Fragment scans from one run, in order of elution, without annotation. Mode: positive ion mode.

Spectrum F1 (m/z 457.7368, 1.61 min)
| m/z | rel. int. |
|---|---|
| 120.080 | 100 |
| 130.062 | 10 |
| 136.072 | 11 |
| 169.059 | 10 |
| 173.091 | 14 |
| 173.125 | 10 |
| 175.119 | 16 |
| 178.048 | 26 |
| 185.162 | 10 |
| 187.144 | 11 |
| 188.069 | 17 |
| 195.075 | 12 |
| 196.061 | 23 |
| 216.097 | 10 |
| 219.147 | 10 |
| 229.155 | 17 |
| 245.110 | 18 |
| 263.139 | 18 |
| 265.101 | 12 |
| 265.154 | 56 |
| 368.244 | 10 |
| 385.256 | 14 |

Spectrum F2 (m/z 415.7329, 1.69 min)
| m/z | rel. int. |
|---|---|
| 110.072 | 9 |
| 129.102 | 14 |
| 130.087 | 10 |
| 136.074 | 10 |
| 144.081 | 14 |
| 145.084 | 24 |
| 157.098 | 12 |
| 167.078 | 9 |
| 178.051 | 20 |
| 178.071 | 8 |
| 185.087 | 11 |
| 185.162 | 13 |
| 196.061 | 8 |
| 217.095 | 11 |
| 218.041 | 100 |
| 218.075 | 8 |
| 218.098 | 9 |
| 219.045 | 29 |
| 229.155 | 8 |
| 274.146 | 7 |
| 281.105 | 13 |
| 282.116 | 9 |

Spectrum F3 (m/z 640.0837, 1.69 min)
| m/z | rel. int. |
|---|---|
| 143.070 | 15 |
| 172.070 | 12 |
| 178.051 | 28 |
| 196.060 | 12 |
| 209.097 | 13 |
| 251.977 | 12 |
| 267.991 | 21 |
| 365.016 | 12 |
| 383.029 | 100 |
| 384.036 | 28 |
| 385.012 | 11 |
| 401.041 | 21 |
| 427.022 | 71 |
| 428.023 | 34 |
| 443.039 | 23 |
| 444.023 | 36 |
| 445.031 | 90 |
| 446.032 | 34 |
| 447.036 | 11 |
| 463.044 | 11 |
| 464.045 | 13 |
| 637.264 | 15 |

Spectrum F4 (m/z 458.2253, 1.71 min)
| m/z | rel. int. |
|---|---|
| 110.071 | 19 |
| 120.080 | 100 |
| 136.038 | 19 |
| 136.060 | 24 |
| 158.093 | 18 |
| 173.093 | 23 |
| 175.120 | 26 |
| 178.048 | 25 |
| 185.056 | 40 |
| 187.108 | 20 |
| 188.072 | 37 |
| 196.058 | 43 |
| 201.123 | 26 |
| 229.153 | 93 |
| 230.079 | 23 |
| 230.157 | 26 |
| 243.127 | 46 |
| 245.112 | 36 |
| 262.115 | 53 |
| 265.155 | 49 |
| 272.169 | 25 |
| 373.172 | 20 |

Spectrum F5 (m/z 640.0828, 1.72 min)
| m/z | rel. int. |
|---|---|
| 129.104 | 9 |
| 130.088 | 11 |
| 134.061 | 11 |
| 178.048 | 11 |
| 192.098 | 8 |
| 196.060 | 17 |
| 223.990 | 12 |
| 245.064 | 9 |
| 249.979 | 10 |
| 381.037 | 12 |
| 382.187 | 8 |
| 383.033 | 100 |
| 384.036 | 30 |
| 401.043 | 25 |
| 426.020 | 8 |
| 427.020 | 58 |
| 428.025 | 27 |
| 443.035 | 13 |
| 444.023 | 16 |
| 445.030 | 87 |
| 446.034 | 25 |
| 463.043 | 11 |

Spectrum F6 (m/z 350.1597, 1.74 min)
| m/z | rel. int. |
|---|---|
| 108.043 | 24 |
| 120.079 | 44 |
| 127.046 | 22 |
| 136.037 | 81 |
| 136.076 | 40 |
| 154.124 | 41 |
| 159.080 | 21 |
| 166.083 | 61 |
| 168.077 | 23 |
| 172.077 | 22 |
| 173.125 | 21 |
| 178.048 | 100 |
| 188.073 | 25 |
| 196.059 | 69 |
| 199.103 | 24 |
| 205.093 | 27 |
| 208.096 | 21 |
| 215.137 | 36 |
| 225.097 | 20 |
| 242.084 | 25 |
| 330.117 | 23 |
| 348.184 | 29 |

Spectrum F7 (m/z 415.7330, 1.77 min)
| m/z | rel. int. |
|---|---|
| 118.084 | 10 |
| 120.081 | 12 |
| 129.102 | 14 |
| 136.075 | 18 |
| 144.080 | 14 |
| 145.083 | 19 |
| 178.048 | 20 |
| 181.066 | 7 |
| 184.149 | 7 |
| 186.127 | 7 |
| 187.113 | 7 |
| 196.058 | 20 |
| 200.183 | 8 |
| 217.096 | 9 |
| 218.041 | 100 |
| 218.101 | 10 |
| 219.044 | 15 |
| 221.009 | 7 |
| 229.151 | 13 |
| 244.127 | 10 |
| 245.129 | 7 |
| 284.119 | 14 |

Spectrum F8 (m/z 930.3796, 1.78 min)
| m/z | rel. int. |
|---|---|
| 132.078 | 7 |
| 143.069 | 8 |
| 178.086 | 5 |
| 185.080 | 10 |
| 203.096 | 8 |
| 221.101 | 8 |
| 244.094 | 10 |
| 264.121 | 11 |
| 265.127 | 5 |
| 274.107 | 12 |
| 277.150 | 6 |
| 282.130 | 7 |
| 292.118 | 18 |
| 310.127 | 100 |
| 311.129 | 14 |
| 312.132 | 6 |
| 328.140 | 6 |
| 472.180 | 6 |
| 530.223 | 22 |
| 669.279 | 5 |
| 692.273 | 10 |
| 912.364 | 7 |

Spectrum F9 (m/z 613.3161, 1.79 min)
| m/z | rel. int. |
|---|---|
| 129.106 | 19 |
| 143.071 | 27 |
| 164.107 | 32 |
| 180.099 | 16 |
| 182.119 | 23 |
| 196.095 | 18 |
| 196.130 | 37 |
| 201.122 | 23 |
| 203.086 | 18 |
| 229.150 | 21 |
| 231.167 | 18 |
| 283.135 | 26 |
| 307.164 | 21 |
| 309.179 | 100 |
| 310.183 | 23 |
| 313.163 | 17 |
| 339.191 | 30 |
| 357.197 | 43 |
| 358.203 | 23 |
| 375.210 | 31 |
| 415.065 | 29 |
| 577.299 | 17 |

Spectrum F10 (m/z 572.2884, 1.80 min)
| m/z | rel. int. |
|---|---|
| 129.101 | 17 |
| 130.088 | 11 |
| 136.072 | 12 |
| 156.070 | 14 |
| 173.093 | 11 |
| 178.048 | 12 |
| 187.107 | 11 |
| 196.060 | 18 |
| 210.112 | 19 |
| 213.123 | 15 |
| 223.154 | 13 |
| 230.138 | 22 |
| 243.139 | 11 |
| 245.109 | 11 |
| 258.133 | 35 |
| 259.139 | 17 |
| 268.144 | 12 |
| 276.142 | 100 |
| 278.104 | 11 |
| 286.130 | 12 |
| 370.143 | 11 |
| 423.194 | 12 |

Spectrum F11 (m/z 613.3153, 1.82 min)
| m/z | rel. int. |
|---|---|
| 97.029 | 13 |
| 120.079 | 16 |
| 143.069 | 30 |
| 175.117 | 13 |
| 196.133 | 42 |
| 212.103 | 12 |
| 212.128 | 17 |
| 217.118 | 16 |
| 218.039 | 12 |
| 229.149 | 20 |
| 231.170 | 29 |
| 244.109 | 14 |
| 249.082 | 14 |
| 307.163 | 15 |
| 309.180 | 100 |
| 310.185 | 23 |
| 324.159 | 18 |
| 339.189 | 34 |
| 357.201 | 25 |
| 375.211 | 26 |
| 415.065 | 36 |
| 416.074 | 14 |

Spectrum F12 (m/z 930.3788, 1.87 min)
| m/z | rel. int. |
|---|---|
| 143.069 | 10 |
| 166.086 | 6 |
| 203.089 | 12 |
| 221.099 | 5 |
| 242.163 | 4 |
| 244.095 | 12 |
| 264.122 | 7 |
| 265.122 | 5 |
| 274.103 | 6 |
| 275.104 | 4 |
| 282.132 | 8 |
| 292.115 | 15 |
| 293.119 | 6 |
| 310.127 | 100 |
| 311.128 | 21 |
| 311.207 | 4 |
| 328.138 | 9 |
| 329.141 | 4 |
| 333.071 | 4 |
| 530.221 | 19 |
| 553.155 | 4 |
| 912.374 | 5 |

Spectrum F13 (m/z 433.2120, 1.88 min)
| m/z | rel. int. |
|---|---|
| 120.083 | 28 |
| 129.102 | 25 |
| 130.088 | 40 |
| 136.040 | 30 |
| 138.056 | 28 |
| 141.101 | 44 |
| 143.119 | 44 |
| 159.109 | 60 |
| 167.083 | 30 |
| 178.048 | 68 |
| 186.130 | 27 |
| 196.060 | 100 |
| 199.076 | 40 |
| 201.091 | 26 |
| 203.076 | 27 |
| 222.081 | 28 |
| 226.041 | 26 |
| 237.055 | 31 |
| 248.132 | 26 |
| 298.136 | 26 |
| 303.093 | 25 |
| 431.144 | 32 |

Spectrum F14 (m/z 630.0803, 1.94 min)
| m/z | rel. int. |
|---|---|
| 110.068 | 24 |
| 126.055 | 30 |
| 128.067 | 28 |
| 178.049 | 83 |
| 179.054 | 31 |
| 196.059 | 100 |
| 197.065 | 27 |
| 203.092 | 30 |
| 218.043 | 30 |
| 240.021 | 37 |
| 266.109 | 27 |
| 286.166 | 24 |
| 307.115 | 27 |
| 347.092 | 38 |
| 371.086 | 26 |
| 409.048 | 41 |
| 415.069 | 66 |
| 416.012 | 24 |
| 416.083 | 24 |
| 436.074 | 27 |
| 453.049 | 27 |
| 482.979 | 53 |

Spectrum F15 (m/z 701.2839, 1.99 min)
| m/z | rel. int. |
|---|---|
| 167.072 | 8 |
| 196.056 | 9 |
| 201.122 | 12 |
| 209.129 | 14 |
| 227.092 | 8 |
| 229.168 | 12 |
| 241.122 | 11 |
| 244.147 | 8 |
| 300.102 | 9 |
| 309.166 | 14 |
| 365.172 | 8 |
| 383.045 | 8 |
| 388.183 | 9 |
| 396.208 | 9 |
| 430.196 | 9 |
| 486.298 | 10 |
| 489.583 | 9 |
| 507.222 | 9 |
| 515.255 | 8 |
| 665.316 | 10 |
| 684.052 | 9 |
| 701.283 | 100 |

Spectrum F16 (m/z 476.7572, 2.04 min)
| m/z | rel. int. |
|---|---|
| 120.078 | 42 |
| 164.119 | 23 |
| 166.063 | 24 |
| 169.128 | 27 |
| 178.050 | 100 |
| 196.060 | 55 |
| 198.110 | 21 |
| 201.123 | 40 |
| 208.028 | 29 |
| 216.119 | 25 |
| 220.103 | 36 |
| 225.124 | 26 |
| 229.116 | 27 |
| 237.136 | 31 |
| 251.147 | 29 |
| 258.141 | 42 |
| 276.156 | 23 |
| 281.149 | 32 |
| 283.146 | 24 |
| 290.159 | 25 |
| 385.069 | 38 |
| 447.077 | 29 |

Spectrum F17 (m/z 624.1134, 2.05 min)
| m/z | rel. int. |
|---|---|
| 190.018 | 2 |
| 196.059 | 3 |
| 252.018 | 2 |
| 270.029 | 3 |
| 289.941 | 2 |
| 290.932 | 2 |
| 341.081 | 2 |
| 367.060 | 2 |
| 385.069 | 7 |
| 393.969 | 4 |
| 403.078 | 3 |
| 413.975 | 2 |
| 415.972 | 3 |
| 429.058 | 2 |
| 447.071 | 3 |
| 455.987 | 2 |
| 475.992 | 4 |
| 477.987 | 7 |
| 540.005 | 16 |
| 541.011 | 3 |
| 558.014 | 4 |
| 622.029 | 100 |

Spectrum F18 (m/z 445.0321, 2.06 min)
| m/z | rel. int. |
|---|---|
| 110.072 | 20 |
| 127.037 | 19 |
| 130.063 | 18 |
| 136.038 | 36 |
| 160.039 | 22 |
| 171.146 | 17 |
| 173.129 | 25 |
| 178.049 | 68 |
| 196.058 | 100 |
| 208.028 | 18 |
| 217.120 | 31 |
| 223.111 | 21 |
| 229.153 | 29 |
| 252.018 | 19 |
| 267.991 | 17 |
| 270.028 | 18 |
| 355.036 | 20 |
| 383.031 | 55 |
| 385.070 | 18 |
| 427.028 | 25 |
| 428.186 | 23 |
| 445.031 | 17 |

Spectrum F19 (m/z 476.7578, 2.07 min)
| m/z | rel. int. |
|---|---|
| 110.070 | 32 |
| 120.080 | 23 |
| 129.101 | 24 |
| 130.086 | 20 |
| 136.075 | 30 |
| 147.112 | 52 |
| 173.126 | 21 |
| 178.048 | 100 |
| 196.060 | 81 |
| 197.064 | 22 |
| 198.107 | 20 |
| 201.124 | 51 |
| 208.027 | 41 |
| 211.140 | 21 |
| 214.052 | 37 |
| 220.105 | 25 |
| 270.031 | 20 |
| 277.194 | 20 |
| 281.145 | 22 |
| 385.070 | 27 |
| 403.079 | 22 |
| 429.060 | 23 |

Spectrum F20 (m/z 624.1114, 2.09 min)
| m/z | rel. int. |
|---|---|
| 125.989 | 1 |
| 159.090 | 1 |
| 270.027 | 2 |
| 289.944 | 2 |
| 290.927 | 1 |
| 331.952 | 2 |
| 351.962 | 1 |
| 373.959 | 1 |
| 385.069 | 5 |
| 391.973 | 2 |
| 393.971 | 3 |
| 403.078 | 2 |
| 413.975 | 2 |
| 429.057 | 3 |
| 447.069 | 3 |
| 455.985 | 3 |
| 475.991 | 3 |
| 477.988 | 6 |
| 540.005 | 11 |
| 541.009 | 2 |
| 558.018 | 5 |
| 622.029 | 100 |

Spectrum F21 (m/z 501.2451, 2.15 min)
| m/z | rel. int. |
|---|---|
| 110.071 | 70 |
| 129.102 | 26 |
| 136.073 | 21 |
| 138.064 | 26 |
| 166.097 | 65 |
| 167.091 | 29 |
| 175.118 | 17 |
| 178.049 | 35 |
| 181.098 | 31 |
| 185.122 | 17 |
| 185.165 | 19 |
| 194.094 | 42 |
| 195.088 | 18 |
| 196.061 | 27 |
| 199.106 | 15 |
| 211.119 | 55 |
| 229.154 | 34 |
| 239.110 | 100 |
| 240.118 | 15 |
| 263.139 | 46 |
| 334.007 | 15 |
| 401.235 | 16 |

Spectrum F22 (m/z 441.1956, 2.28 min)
| m/z | rel. int. |
|---|---|
| 110.071 | 27 |
| 125.073 | 11 |
| 130.086 | 13 |
| 132.101 | 15 |
| 136.075 | 12 |
| 147.115 | 11 |
| 178.130 | 18 |
| 181.103 | 11 |
| 196.059 | 20 |
| 198.072 | 14 |
| 199.106 | 13 |
| 201.127 | 12 |
| 215.138 | 18 |
| 219.075 | 13 |
| 245.184 | 100 |
| 246.189 | 26 |
| 249.081 | 14 |
| 251.147 | 13 |
| 291.103 | 13 |
| 292.116 | 11 |
| 342.174 | 11 |
| 427.208 | 11 |

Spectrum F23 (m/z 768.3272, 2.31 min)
| m/z | rel. int. |
|---|---|
| 109.029 | 6 |
| 143.070 | 16 |
| 144.071 | 5 |
| 145.050 | 6 |
| 166.087 | 8 |
| 178.085 | 5 |
| 185.080 | 4 |
| 203.091 | 11 |
| 204.094 | 4 |
| 244.096 | 11 |
| 245.097 | 4 |
| 264.124 | 9 |
| 274.106 | 4 |
| 282.132 | 8 |
| 292.116 | 39 |
| 293.122 | 4 |
| 310.128 | 100 |
| 311.129 | 27 |
| 530.225 | 12 |
| 531.228 | 5 |
| 750.324 | 6 |
| 751.317 | 3 |

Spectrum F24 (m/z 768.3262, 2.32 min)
| m/z | rel. int. |
|---|---|
| 97.028 | 8 |
| 113.057 | 4 |
| 120.080 | 7 |
| 132.078 | 5 |
| 143.070 | 12 |
| 144.072 | 5 |
| 145.049 | 7 |
| 166.085 | 11 |
| 185.083 | 6 |
| 203.091 | 11 |
| 244.095 | 9 |
| 264.121 | 17 |
| 265.125 | 4 |
| 274.106 | 5 |
| 282.133 | 8 |
| 292.118 | 30 |
| 293.120 | 9 |
| 310.128 | 100 |
| 311.130 | 17 |
| 312.130 | 4 |
| 530.222 | 10 |
| 750.317 | 4 |

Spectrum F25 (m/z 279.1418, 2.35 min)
| m/z | rel. int. |
|---|---|
| 105.068 | 15 |
| 107.086 | 16 |
| 109.100 | 15 |
| 110.073 | 29 |
| 120.080 | 22 |
| 129.102 | 43 |
| 136.073 | 22 |
| 138.020 | 12 |
| 141.103 | 14 |
| 147.091 | 100 |
| 148.093 | 15 |
| 149.024 | 40 |
| 151.084 | 15 |
| 156.066 | 13 |
| 171.060 | 13 |
| 171.094 | 15 |
| 177.098 | 15 |
| 190.013 | 13 |
| 195.028 | 14 |
| 208.025 | 13 |
| 226.038 | 14 |
| 241.100 | 12 |

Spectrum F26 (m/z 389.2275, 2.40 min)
| m/z | rel. int. |
|---|---|
| 102.053 | 6 |
| 108.044 | 6 |
| 116.069 | 6 |
| 120.081 | 7 |
| 129.103 | 20 |
| 130.087 | 8 |
| 132.080 | 6 |
| 136.039 | 35 |
| 148.040 | 12 |
| 148.059 | 7 |
| 165.106 | 6 |
| 166.052 | 11 |
| 178.049 | 100 |
| 179.049 | 10 |
| 186.085 | 6 |
| 196.060 | 78 |
| 197.064 | 10 |
| 197.130 | 6 |
| 216.120 | 6 |
| 253.142 | 18 |
| 256.129 | 7 |
| 312.216 | 13 |

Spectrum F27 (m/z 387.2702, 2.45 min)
| m/z | rel. int. |
|---|---|
| 110.070 | 39 |
| 112.040 | 31 |
| 116.068 | 40 |
| 120.080 | 69 |
| 127.039 | 27 |
| 129.102 | 27 |
| 132.079 | 36 |
| 136.076 | 47 |
| 147.111 | 36 |
| 148.037 | 28 |
| 152.072 | 35 |
| 157.096 | 31 |
| 159.090 | 34 |
| 178.048 | 60 |
| 191.071 | 27 |
| 196.061 | 100 |
| 201.102 | 49 |
| 216.126 | 26 |
| 228.103 | 27 |
| 261.092 | 30 |
| 304.131 | 26 |
| 383.193 | 26 |

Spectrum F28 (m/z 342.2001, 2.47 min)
| m/z | rel. int. |
|---|---|
| 110.071 | 55 |
| 116.071 | 28 |
| 127.086 | 53 |
| 129.104 | 41 |
| 132.080 | 27 |
| 136.076 | 28 |
| 138.089 | 50 |
| 141.099 | 91 |
| 148.038 | 100 |
| 152.072 | 33 |
| 155.118 | 55 |
| 166.049 | 50 |
| 167.075 | 27 |
| 180.062 | 28 |
| 183.112 | 46 |
| 186.123 | 49 |
| 187.104 | 37 |
| 200.137 | 62 |
| 201.121 | 68 |
| 201.990 | 31 |
| 227.116 | 36 |
| 265.153 | 32 |

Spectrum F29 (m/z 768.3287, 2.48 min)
| m/z | rel. int. |
|---|---|
| 97.029 | 3 |
| 120.080 | 3 |
| 132.081 | 2 |
| 143.069 | 12 |
| 161.065 | 3 |
| 166.086 | 7 |
| 178.085 | 4 |
| 185.081 | 3 |
| 203.089 | 6 |
| 244.096 | 11 |
| 246.110 | 2 |
| 264.123 | 11 |
| 274.105 | 3 |
| 282.131 | 7 |
| 292.117 | 27 |
| 293.121 | 5 |
| 310.128 | 100 |
| 311.132 | 19 |
| 328.138 | 4 |
| 472.184 | 3 |
| 530.223 | 10 |
| 531.227 | 3 |

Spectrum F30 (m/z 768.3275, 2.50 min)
| m/z | rel. int. |
|---|---|
| 97.029 | 6 |
| 120.079 | 4 |
| 127.039 | 4 |
| 143.069 | 14 |
| 145.050 | 4 |
| 155.070 | 3 |
| 166.085 | 9 |
| 178.085 | 6 |
| 185.080 | 4 |
| 203.090 | 4 |
| 244.096 | 10 |
| 264.123 | 14 |
| 274.108 | 3 |
| 282.134 | 6 |
| 292.117 | 26 |
| 293.121 | 8 |
| 310.128 | 100 |
| 311.131 | 17 |
| 312.132 | 2 |
| 328.137 | 3 |
| 530.222 | 11 |
| 531.224 | 3 |

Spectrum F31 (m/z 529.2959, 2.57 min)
| m/z | rel. int. |
|---|---|
| 127.038 | 16 |
| 143.072 | 16 |
| 143.117 | 17 |
| 155.080 | 31 |
| 156.081 | 12 |
| 161.081 | 10 |
| 187.108 | 100 |
| 188.113 | 18 |
| 195.114 | 11 |
| 201.129 | 10 |
| 212.102 | 54 |
| 213.105 | 15 |
| 215.136 | 11 |
| 229.118 | 13 |
| 229.152 | 11 |
| 230.110 | 25 |
| 236.135 | 13 |
| 299.170 | 10 |
| 315.203 | 26 |
| 343.193 | 12 |
| 409.164 | 10 |
| 414.226 | 12 |

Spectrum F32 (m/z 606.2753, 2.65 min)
| m/z | rel. int. |
|---|---|
| 97.030 | 9 |
| 127.040 | 10 |
| 132.080 | 8 |
| 143.069 | 22 |
| 156.076 | 9 |
| 159.076 | 10 |
| 166.084 | 23 |
| 173.091 | 7 |
| 178.086 | 10 |
| 197.127 | 7 |
| 203.095 | 9 |
| 235.106 | 7 |
| 244.093 | 19 |
| 246.111 | 7 |
| 263.173 | 7 |
| 264.122 | 30 |
| 274.104 | 7 |
| 292.117 | 32 |
| 293.117 | 11 |
| 310.127 | 100 |
| 311.132 | 17 |
| 604.310 | 8 |

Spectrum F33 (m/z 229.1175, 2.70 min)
| m/z | rel. int. |
|---|---|
| 115.053 | 14 |
| 117.059 | 16 |
| 130.064 | 35 |
| 132.080 | 13 |
| 142.066 | 10 |
| 143.072 | 90 |
| 144.077 | 18 |
| 145.081 | 11 |
| 146.060 | 18 |
| 147.062 | 12 |
| 154.065 | 40 |
| 156.079 | 35 |
| 157.089 | 24 |
| 158.096 | 100 |
| 159.098 | 13 |
| 167.073 | 28 |
| 168.080 | 60 |
| 169.083 | 14 |
| 170.059 | 14 |
| 172.081 | 11 |
| 188.069 | 16 |
| 214.087 | 12 |

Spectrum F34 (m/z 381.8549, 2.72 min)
| m/z | rel. int. |
|---|---|
| 110.071 | 100 |
| 112.086 | 10 |
| 117.065 | 11 |
| 120.080 | 39 |
| 127.049 | 17 |
| 129.100 | 14 |
| 136.075 | 16 |
| 147.112 | 10 |
| 156.076 | 100 |
| 165.053 | 10 |
| 166.058 | 10 |
| 172.071 | 10 |
| 173.127 | 39 |
| 177.101 | 12 |
| 182.080 | 10 |
| 199.108 | 13 |
| 221.127 | 16 |
| 227.103 | 17 |
| 237.134 | 11 |
| 244.164 | 15 |
| 255.143 | 15 |
| 287.149 | 13 |

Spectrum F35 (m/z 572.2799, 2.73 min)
| m/z | rel. int. |
|---|---|
| 99.042 | 10 |
| 110.070 | 60 |
| 129.102 | 12 |
| 136.075 | 13 |
| 143.067 | 20 |
| 144.076 | 11 |
| 145.059 | 9 |
| 156.076 | 100 |
| 157.085 | 10 |
| 181.062 | 11 |
| 185.081 | 16 |
| 201.120 | 12 |
| 221.129 | 11 |
| 227.101 | 11 |
| 230.112 | 28 |
| 230.137 | 12 |
| 255.143 | 28 |
| 259.098 | 11 |
| 276.141 | 25 |
| 310.127 | 14 |
| 360.151 | 10 |
| 572.274 | 16 |

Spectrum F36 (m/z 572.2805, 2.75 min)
| m/z | rel. int. |
|---|---|
| 110.071 | 36 |
| 117.067 | 8 |
| 129.101 | 8 |
| 145.056 | 10 |
| 156.076 | 100 |
| 169.098 | 8 |
| 185.163 | 11 |
| 195.112 | 8 |
| 197.127 | 8 |
| 198.087 | 8 |
| 215.137 | 10 |
| 217.120 | 8 |
| 221.127 | 8 |
| 227.102 | 10 |
| 230.112 | 8 |
| 255.143 | 17 |
| 259.102 | 9 |
| 310.130 | 13 |
| 315.130 | 9 |
| 342.141 | 14 |
| 528.751 | 8 |
| 572.279 | 28 |

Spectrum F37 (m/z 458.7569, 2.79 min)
| m/z | rel. int. |
|---|---|
| 116.069 | 25 |
| 120.078 | 23 |
| 129.102 | 28 |
| 136.074 | 42 |
| 147.113 | 27 |
| 169.061 | 21 |
| 169.133 | 20 |
| 171.110 | 20 |
| 173.129 | 38 |
| 183.112 | 20 |
| 187.144 | 25 |
| 197.126 | 23 |
| 199.142 | 21 |
| 201.124 | 30 |
| 213.085 | 23 |
| 215.139 | 100 |
| 230.114 | 19 |
| 231.097 | 25 |
| 243.133 | 24 |
| 248.160 | 31 |
| 253.151 | 20 |
| 304.132 | 20 |

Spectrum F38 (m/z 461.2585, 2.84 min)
| m/z | rel. int. |
|---|---|
| 120.079 | 37 |
| 122.070 | 20 |
| 130.051 | 23 |
| 130.067 | 23 |
| 157.097 | 23 |
| 187.108 | 33 |
| 187.144 | 25 |
| 188.067 | 21 |
| 188.096 | 23 |
| 197.128 | 33 |
| 199.180 | 26 |
| 200.138 | 24 |
| 201.121 | 32 |
| 203.103 | 27 |
| 207.111 | 20 |
| 215.138 | 100 |
| 216.144 | 45 |
| 221.075 | 22 |
| 229.116 | 23 |
| 231.059 | 28 |
| 242.109 | 21 |
| 243.136 | 52 |

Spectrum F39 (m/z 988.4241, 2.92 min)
| m/z | rel. int. |
|---|---|
| 143.069 | 25 |
| 166.085 | 6 |
| 185.080 | 7 |
| 203.090 | 18 |
| 204.085 | 7 |
| 221.102 | 8 |
| 244.098 | 7 |
| 264.122 | 4 |
| 274.105 | 6 |
| 279.141 | 6 |
| 282.130 | 4 |
| 292.117 | 24 |
| 293.117 | 5 |
| 310.128 | 100 |
| 311.132 | 16 |
| 312.136 | 4 |
| 328.140 | 6 |
| 383.150 | 4 |
| 472.179 | 6 |
| 530.224 | 26 |
| 531.228 | 6 |
| 548.238 | 3 |

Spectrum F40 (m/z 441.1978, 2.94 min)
| m/z | rel. int. |
|---|---|
| 110.071 | 31 |
| 116.071 | 26 |
| 120.080 | 47 |
| 129.102 | 26 |
| 130.083 | 27 |
| 136.076 | 57 |
| 175.118 | 26 |
| 183.111 | 27 |
| 185.092 | 100 |
| 201.124 | 25 |
| 224.100 | 28 |
| 229.156 | 34 |
| 230.114 | 38 |
| 235.147 | 27 |
| 255.146 | 40 |
| 264.124 | 40 |
| 270.131 | 27 |
| 272.169 | 43 |
| 315.131 | 22 |
| 357.178 | 67 |
| 387.191 | 26 |
| 400.233 | 23 |

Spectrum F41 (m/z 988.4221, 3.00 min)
| m/z | rel. int. |
|---|---|
| 97.027 | 6 |
| 143.070 | 19 |
| 144.073 | 3 |
| 166.087 | 7 |
| 185.080 | 7 |
| 203.091 | 11 |
| 221.101 | 9 |
| 244.096 | 12 |
| 262.132 | 4 |
| 264.123 | 5 |
| 274.107 | 10 |
| 279.146 | 6 |
| 282.132 | 7 |
| 292.117 | 22 |
| 310.128 | 100 |
| 311.131 | 19 |
| 312.134 | 4 |
| 328.136 | 13 |
| 472.183 | 7 |
| 530.223 | 22 |
| 531.229 | 4 |
| 988.420 | 4 |

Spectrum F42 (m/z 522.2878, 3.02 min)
| m/z | rel. int. |
|---|---|
| 116.073 | 27 |
| 120.082 | 25 |
| 127.087 | 57 |
| 129.103 | 44 |
| 136.076 | 78 |
| 155.081 | 59 |
| 164.105 | 24 |
| 185.164 | 85 |
| 187.107 | 100 |
| 201.121 | 28 |
| 213.159 | 79 |
| 217.119 | 25 |
| 226.118 | 40 |
| 230.140 | 22 |
| 244.129 | 63 |
| 245.132 | 24 |
| 249.085 | 39 |
| 249.157 | 52 |
| 270.144 | 20 |
| 284.123 | 31 |
| 345.181 | 22 |
| 372.696 | 31 |

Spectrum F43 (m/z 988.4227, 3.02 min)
| m/z | rel. int. |
|---|---|
| 97.028 | 5 |
| 120.080 | 4 |
| 143.070 | 24 |
| 145.050 | 6 |
| 166.086 | 5 |
| 185.081 | 15 |
| 203.091 | 13 |
| 221.103 | 15 |
| 244.096 | 9 |
| 244.119 | 5 |
| 262.129 | 5 |
| 264.121 | 9 |
| 274.105 | 8 |
| 279.142 | 4 |
| 282.137 | 7 |
| 292.115 | 14 |
| 310.128 | 100 |
| 311.132 | 20 |
| 328.138 | 8 |
| 472.182 | 5 |
| 530.221 | 24 |
| 531.231 | 6 |

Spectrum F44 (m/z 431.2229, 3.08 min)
| m/z | rel. int. |
|---|---|
| 110.072 | 41 |
| 116.073 | 55 |
| 121.103 | 66 |
| 129.104 | 100 |
| 132.103 | 43 |
| 136.076 | 48 |
| 143.117 | 39 |
| 147.112 | 51 |
| 149.097 | 39 |
| 155.117 | 41 |
| 157.133 | 81 |
| 173.128 | 79 |
| 183.112 | 73 |
| 187.143 | 63 |
| 197.129 | 39 |
| 211.107 | 52 |
| 215.138 | 71 |
| 229.120 | 63 |
| 244.169 | 46 |
| 251.128 | 60 |
| 252.131 | 40 |
| 431.222 | 94 |

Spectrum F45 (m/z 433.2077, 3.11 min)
| m/z | rel. int. |
|---|---|
| 110.071 | 5 |
| 120.080 | 14 |
| 129.102 | 6 |
| 136.076 | 14 |
| 141.104 | 8 |
| 143.119 | 8 |
| 149.073 | 5 |
| 150.058 | 6 |
| 157.134 | 21 |
| 159.090 | 5 |
| 166.088 | 5 |
| 173.128 | 6 |
| 175.085 | 5 |
| 183.113 | 10 |
| 185.130 | 7 |
| 187.073 | 5 |
| 187.107 | 6 |
| 187.145 | 8 |
| 201.122 | 12 |
| 215.140 | 6 |
| 229.119 | 11 |
| 433.207 | 100 |

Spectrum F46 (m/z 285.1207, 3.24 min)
| m/z | rel. int. |
|---|---|
| 110.071 | 7 |
| 116.073 | 6 |
| 128.072 | 8 |
| 146.083 | 6 |
| 156.069 | 19 |
| 157.074 | 8 |
| 159.090 | 22 |
| 160.094 | 7 |
| 166.083 | 6 |
| 169.085 | 7 |
| 170.069 | 8 |
| 171.090 | 32 |
| 175.085 | 6 |
| 184.090 | 8 |
| 185.095 | 14 |
| 186.102 | 28 |
| 187.104 | 9 |
| 214.096 | 100 |
| 215.100 | 10 |
| 242.092 | 10 |
| 243.087 | 6 |
| 260.100 | 10 |

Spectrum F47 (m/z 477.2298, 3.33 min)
| m/z | rel. int. |
|---|---|
| 110.070 | 4 |
| 120.080 | 2 |
| 129.101 | 3 |
| 130.085 | 2 |
| 136.077 | 4 |
| 145.030 | 1 |
| 157.093 | 1 |
| 166.087 | 1 |
| 171.113 | 1 |
| 173.127 | 1 |
| 177.054 | 3 |
| 186.123 | 1 |
| 187.106 | 2 |
| 201.120 | 2 |
| 212.101 | 2 |
| 213.127 | 1 |
| 221.080 | 19 |
| 222.083 | 4 |
| 229.115 | 1 |
| 230.140 | 1 |
| 272.167 | 1 |
| 477.230 | 100 |

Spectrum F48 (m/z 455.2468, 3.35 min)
| m/z | rel. int. |
|---|---|
| 97.028 | 42 |
| 110.070 | 100 |
| 120.082 | 64 |
| 129.101 | 33 |
| 130.085 | 31 |
| 136.076 | 54 |
| 157.077 | 24 |
| 159.077 | 22 |
| 175.117 | 23 |
| 177.104 | 22 |
| 180.101 | 23 |
| 183.148 | 22 |
| 197.099 | 28 |
| 202.123 | 27 |
| 206.118 | 32 |
| 211.145 | 23 |
| 223.149 | 27 |
| 225.124 | 25 |
| 229.117 | 22 |
| 229.153 | 41 |
| 249.112 | 28 |
| 354.163 | 25 |

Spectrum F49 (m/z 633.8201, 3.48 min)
| m/z | rel. int. |
|---|---|
| 102.053 | 11 |
| 110.071 | 23 |
| 143.117 | 36 |
| 148.059 | 13 |
| 157.061 | 10 |
| 159.088 | 31 |
| 171.113 | 67 |
| 172.119 | 12 |
| 187.071 | 29 |
| 187.107 | 100 |
| 197.104 | 12 |
| 201.124 | 12 |
| 203.104 | 15 |
| 215.141 | 16 |
| 243.129 | 12 |
| 287.114 | 37 |
| 298.117 | 11 |
| 300.155 | 76 |
| 312.133 | 12 |
| 316.130 | 11 |
| 317.112 | 38 |
| 334.139 | 27 |

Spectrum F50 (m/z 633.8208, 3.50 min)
| m/z | rel. int. |
|---|---|
| 129.103 | 20 |
| 136.075 | 21 |
| 143.118 | 45 |
| 144.078 | 15 |
| 148.060 | 16 |
| 159.079 | 28 |
| 159.089 | 32 |
| 171.112 | 44 |
| 187.071 | 18 |
| 187.108 | 100 |
| 189.084 | 15 |
| 201.121 | 30 |
| 215.136 | 16 |
| 229.155 | 24 |
| 243.132 | 16 |
| 272.159 | 16 |
| 287.113 | 38 |
| 298.117 | 26 |
| 300.155 | 35 |
| 317.113 | 31 |
| 334.138 | 22 |
| 445.172 | 15 |

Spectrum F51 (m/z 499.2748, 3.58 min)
| m/z | rel. int. |
|---|---|
| 121.085 | 40 |
| 129.056 | 38 |
| 129.101 | 100 |
| 133.085 | 81 |
| 136.075 | 70 |
| 143.118 | 45 |
| 155.075 | 48 |
| 165.018 | 39 |
| 169.131 | 46 |
| 171.150 | 40 |
| 175.118 | 47 |
| 183.114 | 37 |
| 199.179 | 38 |
| 213.123 | 38 |
| 215.138 | 73 |
| 225.123 | 45 |
| 258.110 | 40 |
| 272.125 | 51 |
| 286.140 | 70 |
| 313.194 | 41 |
| 315.083 | 37 |
| 497.235 | 49 |

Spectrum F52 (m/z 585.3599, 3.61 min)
| m/z | rel. int. |
|---|---|
| 120.080 | 26 |
| 129.101 | 30 |
| 130.086 | 25 |
| 136.075 | 11 |
| 141.066 | 10 |
| 147.111 | 33 |
| 169.132 | 11 |
| 173.128 | 10 |
| 187.144 | 20 |
| 197.130 | 15 |
| 215.137 | 17 |
| 229.156 | 13 |
| 230.079 | 10 |
| 233.164 | 27 |
| 260.197 | 43 |
| 308.157 | 18 |
| 326.170 | 40 |
| 361.243 | 16 |
| 408.707 | 14 |
| 457.236 | 53 |
| 457.735 | 16 |
| 585.361 | 100 |

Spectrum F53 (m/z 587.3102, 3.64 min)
| m/z | rel. int. |
|---|---|
| 116.072 | 36 |
| 120.080 | 72 |
| 129.102 | 61 |
| 130.086 | 59 |
| 136.075 | 42 |
| 147.113 | 58 |
| 199.178 | 28 |
| 201.123 | 64 |
| 213.123 | 38 |
| 215.138 | 40 |
| 229.153 | 42 |
| 233.163 | 66 |
| 244.096 | 27 |
| 247.106 | 27 |
| 260.197 | 51 |
| 303.167 | 28 |
| 326.170 | 36 |
| 397.163 | 31 |
| 457.232 | 100 |
| 457.732 | 41 |
| 557.214 | 39 |
| 585.359 | 56 |

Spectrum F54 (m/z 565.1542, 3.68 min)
| m/z | rel. int. |
|---|---|
| 120.080 | 28 |
| 295.059 | 42 |
| 325.069 | 54 |
| 337.071 | 45 |
| 349.071 | 42 |
| 355.081 | 24 |
| 361.069 | 35 |
| 363.088 | 29 |
| 379.080 | 74 |
| 380.084 | 24 |
| 391.080 | 97 |
| 392.081 | 25 |
| 403.078 | 24 |
| 409.091 | 100 |
| 410.094 | 30 |
| 421.089 | 29 |
| 427.102 | 51 |
| 433.091 | 44 |
| 481.111 | 37 |
| 493.113 | 33 |
| 511.121 | 63 |
| 529.129 | 34 |

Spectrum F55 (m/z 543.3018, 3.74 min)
| m/z | rel. int. |
|---|---|
| 111.044 | 42 |
| 120.080 | 59 |
| 127.038 | 22 |
| 132.100 | 22 |
| 133.087 | 58 |
| 136.075 | 34 |
| 155.071 | 49 |
| 157.133 | 28 |
| 173.127 | 22 |
| 175.095 | 27 |
| 177.112 | 31 |
| 185.128 | 28 |
| 185.165 | 24 |
| 187.070 | 25 |
| 187.144 | 33 |
| 195.123 | 22 |
| 201.122 | 28 |
| 211.144 | 25 |
| 215.137 | 46 |
| 219.127 | 31 |
| 229.154 | 100 |
| 287.153 | 25 |

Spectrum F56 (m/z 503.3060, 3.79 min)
| m/z | rel. int. |
|---|---|
| 97.028 | 44 |
| 110.070 | 46 |
| 120.080 | 76 |
| 129.102 | 60 |
| 132.103 | 44 |
| 133.085 | 99 |
| 136.074 | 64 |
| 143.118 | 96 |
| 157.133 | 48 |
| 173.127 | 83 |
| 188.071 | 93 |
| 197.127 | 77 |
| 201.121 | 65 |
| 215.137 | 100 |
| 217.118 | 51 |
| 229.151 | 44 |
| 230.137 | 42 |
| 243.133 | 53 |
| 254.151 | 49 |
| 316.130 | 69 |
| 325.222 | 47 |
| 381.162 | 74 |

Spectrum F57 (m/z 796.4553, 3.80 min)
| m/z | rel. int. |
|---|---|
| 132.102 | 34 |
| 157.098 | 16 |
| 185.090 | 25 |
| 209.091 | 34 |
| 228.133 | 18 |
| 229.154 | 61 |
| 254.150 | 19 |
| 266.152 | 23 |
| 284.162 | 17 |
| 285.155 | 19 |
| 339.201 | 34 |
| 341.182 | 65 |
| 357.214 | 29 |
| 411.110 | 16 |
| 412.255 | 45 |
| 440.251 | 68 |
| 457.276 | 35 |
| 550.299 | 32 |
| 551.299 | 31 |
| 568.307 | 100 |
| 569.313 | 52 |
| 796.455 | 97 |

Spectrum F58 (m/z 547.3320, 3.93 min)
| m/z | rel. int. |
|---|---|
| 110.071 | 18 |
| 120.080 | 28 |
| 124.074 | 14 |
| 129.101 | 24 |
| 130.062 | 20 |
| 131.072 | 14 |
| 133.086 | 100 |
| 134.088 | 14 |
| 136.076 | 27 |
| 147.114 | 14 |
| 157.097 | 18 |
| 159.090 | 24 |
| 173.126 | 14 |
| 177.111 | 51 |
| 180.101 | 18 |
| 201.123 | 26 |
| 215.135 | 19 |
| 229.155 | 21 |
| 230.072 | 16 |
| 244.165 | 30 |
| 247.105 | 16 |
| 378.158 | 14 |

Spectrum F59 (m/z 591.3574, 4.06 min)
| m/z | rel. int. |
|---|---|
| 116.069 | 23 |
| 120.080 | 49 |
| 129.102 | 21 |
| 132.079 | 17 |
| 133.086 | 100 |
| 136.074 | 41 |
| 173.125 | 22 |
| 177.109 | 68 |
| 180.101 | 49 |
| 185.164 | 73 |
| 205.098 | 19 |
| 213.158 | 70 |
| 215.137 | 17 |
| 228.134 | 20 |
| 229.111 | 19 |
| 235.143 | 33 |
| 261.122 | 20 |
| 279.130 | 23 |
| 312.226 | 23 |
| 385.158 | 32 |
| 386.158 | 16 |
| 387.176 | 17 |

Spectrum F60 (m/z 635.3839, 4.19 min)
| m/z | rel. int. |
|---|---|
| 110.071 | 19 |
| 120.079 | 31 |
| 129.101 | 17 |
| 133.085 | 53 |
| 136.075 | 28 |
| 147.077 | 15 |
| 162.079 | 15 |
| 171.116 | 16 |
| 177.113 | 48 |
| 180.101 | 25 |
| 195.111 | 18 |
| 213.124 | 15 |
| 215.139 | 19 |
| 229.153 | 16 |
| 230.112 | 17 |
| 231.109 | 17 |
| 233.162 | 25 |
| 243.132 | 30 |
| 263.140 | 22 |
| 279.135 | 17 |
| 335.138 | 100 |
| 343.177 | 15 |

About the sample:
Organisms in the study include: Homo sapiens, Rattus norvegicus
Mass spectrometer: maXis
Preparation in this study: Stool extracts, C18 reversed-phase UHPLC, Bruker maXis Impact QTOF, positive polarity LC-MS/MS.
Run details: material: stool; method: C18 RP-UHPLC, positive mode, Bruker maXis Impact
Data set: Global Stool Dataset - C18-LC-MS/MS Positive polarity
